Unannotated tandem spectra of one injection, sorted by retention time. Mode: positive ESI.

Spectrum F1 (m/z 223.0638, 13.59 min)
#m/z, intensidade
80.9121, 14
149.0234, 27
209.0140, 16
223.0634, 100

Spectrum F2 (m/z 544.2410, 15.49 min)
#m/z, intensidade
124.9375, 27
142.9478, 5
152.1649, 2
167.9797, 27
185.9902, 10
214.7878, 2
363.8794, 2
478.2619, 2
483.1873, 17
544.2412, 100

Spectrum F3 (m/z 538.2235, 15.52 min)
#m/z, intensidade
68.0207, 5
172.9512, 6
209.0603, 11
210.9681, 7
228.9810, 5
341.1768, 29
395.0657, 5
477.1710, 100
495.1846, 6
538.2306, 12

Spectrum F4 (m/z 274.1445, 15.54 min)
#m/z, intensidade
56.9652, 15
62.0307, 14
86.0963, 28
184.0743, 85
240.0996, 100
256.2624, 22
267.1637, 23

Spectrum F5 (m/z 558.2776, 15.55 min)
#m/z, intensidade
86.0966, 10
146.9821, 22
147.1326, 6
207.7723, 16
229.2139, 5
285.2424, 19
423.9266, 5
431.2192, 29
487.9774, 5
490.2915, 100

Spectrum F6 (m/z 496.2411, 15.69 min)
#m/z, intensidade
124.9376, 24
142.9481, 6
167.9797, 26
184.0728, 3
185.9905, 8
204.0022, 3
266.0209, 3
435.1902, 12
453.1981, 3
496.2415, 100

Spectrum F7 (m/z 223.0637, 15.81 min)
#m/z, intensidade
83.8860, 3
207.0326, 10
209.0118, 8
223.0637, 100

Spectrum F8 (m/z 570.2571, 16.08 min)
#m/z, intensidade
86.0966, 9
124.9374, 29
127.0140, 5
167.9798, 29
184.0730, 44
185.9904, 9
207.8266, 19
504.1606, 6
509.2028, 17
570.2579, 100

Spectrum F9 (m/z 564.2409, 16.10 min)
#m/z, intensidade
55.9078, 4
56.9650, 3
154.9415, 5
179.9833, 11
210.9678, 7
228.9783, 3
367.1949, 33
503.1869, 100
521.2045, 15
564.2459, 20

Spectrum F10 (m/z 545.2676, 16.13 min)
#m/z, intensidade
61.0929, 4
84.8822, 4
86.0965, 12
117.0299, 4
124.9995, 5
184.0733, 100
185.0769, 23
503.1848, 5

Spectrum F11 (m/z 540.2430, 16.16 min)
#m/z, intensidade
154.9422, 4
172.9523, 4
179.9818, 8
210.9678, 9
228.9790, 4
303.9260, 4
343.1950, 33
479.1875, 100
497.2000, 26
540.2446, 15

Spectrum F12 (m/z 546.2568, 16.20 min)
#m/z, intensidade
124.9377, 27
142.9478, 7
157.0850, 4
167.9799, 23
184.0738, 8
185.9896, 8
208.1852, 11
485.2043, 14
546.2565, 100

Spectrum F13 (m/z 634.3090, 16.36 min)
#m/z, intensidade
67.0548, 4
69.0982, 4
86.0964, 20
86.8729, 4
95.0853, 4
146.9817, 36
273.9174, 5
383.2525, 5
507.2480, 52
566.3221, 100

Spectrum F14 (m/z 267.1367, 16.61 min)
#m/z, intensidade
83.0049, 5
98.9842, 100
136.9315, 15
137.1462, 5
154.9421, 21
155.0469, 14
172.9522, 11
210.9684, 11
228.9794, 8
255.9547, 5

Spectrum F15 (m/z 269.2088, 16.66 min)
#m/z, intensidade
59.0316, 5
75.0259, 13
76.0257, 4
91.0573, 6
93.0363, 8
246.2324, 29
269.2083, 100

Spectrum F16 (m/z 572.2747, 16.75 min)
#m/z, intensidade
124.9375, 27
142.9477, 9
167.9796, 33
177.1139, 3
184.0732, 12
185.9902, 12
198.9754, 3
297.0681, 3
511.2187, 20
572.2720, 100

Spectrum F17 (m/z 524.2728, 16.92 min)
#m/z, intensidade
124.9378, 18
136.9825, 3
142.9478, 6
167.9803, 26
184.0739, 4
185.9899, 9
204.0022, 4
463.2186, 12
481.2276, 5
524.2729, 100

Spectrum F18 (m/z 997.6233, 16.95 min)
#m/z, intensidade
86.0964, 8
146.9819, 22
184.0736, 7
313.2736, 15
459.2486, 17
518.3224, 100

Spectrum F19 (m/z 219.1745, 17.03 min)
#m/z, intensidade
57.0702, 14
73.0283, 15
174.0763, 10
210.8060, 14
219.1747, 100

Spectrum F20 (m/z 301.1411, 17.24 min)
#m/z, intensidade
52.5644, 6
54.1773, 5
77.6088, 5
165.2572, 6
212.2846, 7
240.1006, 15
280.6551, 20
301.1413, 100

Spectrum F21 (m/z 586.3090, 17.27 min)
#m/z, intensidade
94.0995, 6
104.1068, 59
124.9550, 6
128.8582, 9
146.9820, 11
198.0625, 7
262.0804, 7
437.2053, 10
459.2484, 30
518.3214, 100

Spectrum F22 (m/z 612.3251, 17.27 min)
#m/z, intensidade
81.0702, 5
83.0858, 5
86.0965, 21
97.1010, 4
132.9633, 3
146.9822, 39
186.8234, 4
339.2891, 14
485.2632, 26
544.3372, 100

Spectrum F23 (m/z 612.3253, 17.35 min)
#m/z, intensidade
86.0964, 13
146.9816, 39
339.2901, 15
485.2646, 43
544.3370, 100

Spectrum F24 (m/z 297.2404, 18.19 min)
#m/z, intensidade
77.0524, 5
100.0762, 5
116.0529, 18
207.7636, 16
297.2404, 100

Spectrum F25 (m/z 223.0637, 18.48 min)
#m/z, intensidade
73.0847, 7
103.9997, 8
138.9853, 7
209.0119, 12
209.1854, 17
215.0143, 8
223.0638, 100

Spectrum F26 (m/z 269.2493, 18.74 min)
#m/z, intensidade
59.0313, 29
61.0107, 14
73.0470, 42
74.0463, 13
75.0263, 35
91.0574, 32
93.0367, 26
94.0361, 12
246.2319, 100
269.2477, 17

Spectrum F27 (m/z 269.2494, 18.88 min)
#m/z, intensidade
59.0315, 16
73.0467, 34
75.0262, 33
77.0416, 15
91.0574, 28
93.0364, 22
105.0733, 12
245.2294, 13
246.2324, 100
269.2474, 25

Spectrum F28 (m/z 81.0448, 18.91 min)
#m/z, intensidade
54.0342, 25
56.9651, 100
79.0182, 4
79.0544, 3
81.0448, 12

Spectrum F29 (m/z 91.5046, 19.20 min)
#m/z, intensidade
52.0186, 16
59.9303, 7
66.9165, 6
79.9966, 10
88.0045, 5
89.0020, 100

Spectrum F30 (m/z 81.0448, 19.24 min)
#m/z, intensidade
56.9651, 100
79.0179, 3

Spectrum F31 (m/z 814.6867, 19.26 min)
#m/z, intensidade
86.0965, 12
124.9999, 5
184.0734, 100
185.0770, 4
629.5515, 11

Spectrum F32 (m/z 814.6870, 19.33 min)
#m/z, intensidade
86.0964, 11
125.0000, 6
184.0734, 100
185.0771, 5
629.5497, 12

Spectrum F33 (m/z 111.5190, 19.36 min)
#m/z, intensidade
78.9991, 7
88.0043, 100
89.0020, 39
97.0096, 27
98.0073, 13

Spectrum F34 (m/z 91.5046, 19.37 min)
#m/z, intensidade
52.0185, 19
54.9159, 5
59.9303, 7
79.9968, 9
88.0040, 6
89.0020, 100

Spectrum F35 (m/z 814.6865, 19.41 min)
#m/z, intensidade
86.0965, 11
124.9999, 4
184.0734, 100
629.5508, 11

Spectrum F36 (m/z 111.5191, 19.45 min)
#m/z, intensidade
78.9990, 9
88.0043, 100
89.0020, 44
97.0096, 30
98.0073, 11

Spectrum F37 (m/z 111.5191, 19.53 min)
#m/z, intensidade
78.9989, 9
79.9970, 3
88.0042, 100
89.0019, 44
97.0096, 27
98.0073, 11

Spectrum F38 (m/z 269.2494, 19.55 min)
#m/z, intensidade
59.0314, 26
61.0107, 14
73.0468, 38
74.0464, 15
75.0261, 34
91.0574, 29
93.0367, 21
228.2214, 14
246.2317, 100
269.2475, 23

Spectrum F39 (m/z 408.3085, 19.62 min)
#m/z, intensidade
81.0186, 86
94.0264, 25
150.0890, 11
164.1047, 12
178.1199, 11
192.1363, 10
206.1518, 11
221.1752, 53
250.1780, 100
266.1729, 30

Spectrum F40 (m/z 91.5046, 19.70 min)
#m/z, intensidade
52.0186, 12
59.9307, 13
70.9545, 4
86.9413, 6
89.0021, 100

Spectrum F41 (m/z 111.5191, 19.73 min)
#m/z, intensidade
78.9989, 7
88.0043, 100
89.0020, 43
97.0097, 28
98.0072, 12

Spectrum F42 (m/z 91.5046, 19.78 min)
#m/z, intensidade
52.0186, 15
59.9305, 10
72.0663, 4
79.9968, 12
89.0020, 100

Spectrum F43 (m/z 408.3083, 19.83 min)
#m/z, intensidade
81.0186, 100
94.0264, 30
150.0890, 10
164.1047, 11
178.1205, 14
192.1358, 9
206.1515, 11
221.1751, 54
250.1778, 88
266.1727, 17

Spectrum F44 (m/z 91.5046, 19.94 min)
#m/z, intensidade
52.0186, 12
59.9306, 7
88.5032, 10
89.0020, 100
89.5024, 5

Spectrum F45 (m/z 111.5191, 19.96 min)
#m/z, intensidade
78.9988, 6
88.0043, 100
89.0020, 46
97.0096, 32
98.0072, 12

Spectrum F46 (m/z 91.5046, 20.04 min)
#m/z, intensidade
52.0184, 17
56.5390, 5
58.6815, 6
59.9304, 12
89.0020, 100

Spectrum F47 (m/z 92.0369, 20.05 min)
#m/z, intensidade
52.0186, 20
59.9303, 11
86.9412, 7
89.0019, 100
90.0007, 19

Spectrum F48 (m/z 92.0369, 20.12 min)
#m/z, intensidade
52.0186, 20
59.9306, 14
89.0020, 100
90.0007, 16

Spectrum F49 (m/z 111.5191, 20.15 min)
#m/z, intensidade
78.9990, 8
88.0043, 100
89.0020, 39
97.0096, 23
98.0072, 11

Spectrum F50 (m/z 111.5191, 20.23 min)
#m/z, intensidade
78.9991, 6
79.9966, 4
88.0043, 100
89.0020, 44
97.0096, 26
98.0073, 11

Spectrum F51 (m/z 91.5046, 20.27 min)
#m/z, intensidade
52.0186, 19
59.9305, 10
88.0044, 8
89.0019, 100

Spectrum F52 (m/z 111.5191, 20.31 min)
#m/z, intensidade
78.9991, 8
88.0043, 100
89.0020, 42
97.0097, 27
98.0073, 11

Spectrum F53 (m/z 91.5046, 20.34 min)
#m/z, intensidade
52.0186, 14
55.0419, 4
59.9306, 10
89.0020, 100

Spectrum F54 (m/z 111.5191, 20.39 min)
#m/z, intensidade
78.9990, 7
79.9968, 4
88.0043, 100
89.0020, 37
97.0096, 26
98.0073, 11

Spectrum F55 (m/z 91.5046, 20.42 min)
#m/z, intensidade
52.0185, 18
55.3832, 6
59.9306, 13
60.5238, 6
78.2643, 7
78.6975, 6
79.6942, 5
88.5032, 14
89.0021, 100

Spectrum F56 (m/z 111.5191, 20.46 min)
#m/z, intensidade
78.9990, 7
79.9966, 5
88.0043, 100
89.0020, 42
97.0096, 29
98.0072, 10

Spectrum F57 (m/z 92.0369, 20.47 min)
#m/z, intensidade
52.0187, 23
59.9306, 14
86.9414, 8
89.0020, 100
90.0008, 13

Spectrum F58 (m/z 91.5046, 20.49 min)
#m/z, intensidade
52.0185, 10
59.9306, 14
79.9970, 6
89.0020, 100

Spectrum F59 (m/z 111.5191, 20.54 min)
#m/z, intensidade
78.9991, 7
88.0043, 100
89.0020, 37
97.0096, 26
98.0073, 9

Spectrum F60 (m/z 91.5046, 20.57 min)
#m/z, intensidade
52.0186, 12
59.8957, 5
59.9305, 17
74.9954, 5
79.9967, 10
84.0644, 5
86.9408, 7
89.0020, 100

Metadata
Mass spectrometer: Q Exactive HF
Preparation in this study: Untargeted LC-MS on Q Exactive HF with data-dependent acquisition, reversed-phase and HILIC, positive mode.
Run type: pooled QC
Method: reversed-phase LC, positive mode, DDA
Dataset: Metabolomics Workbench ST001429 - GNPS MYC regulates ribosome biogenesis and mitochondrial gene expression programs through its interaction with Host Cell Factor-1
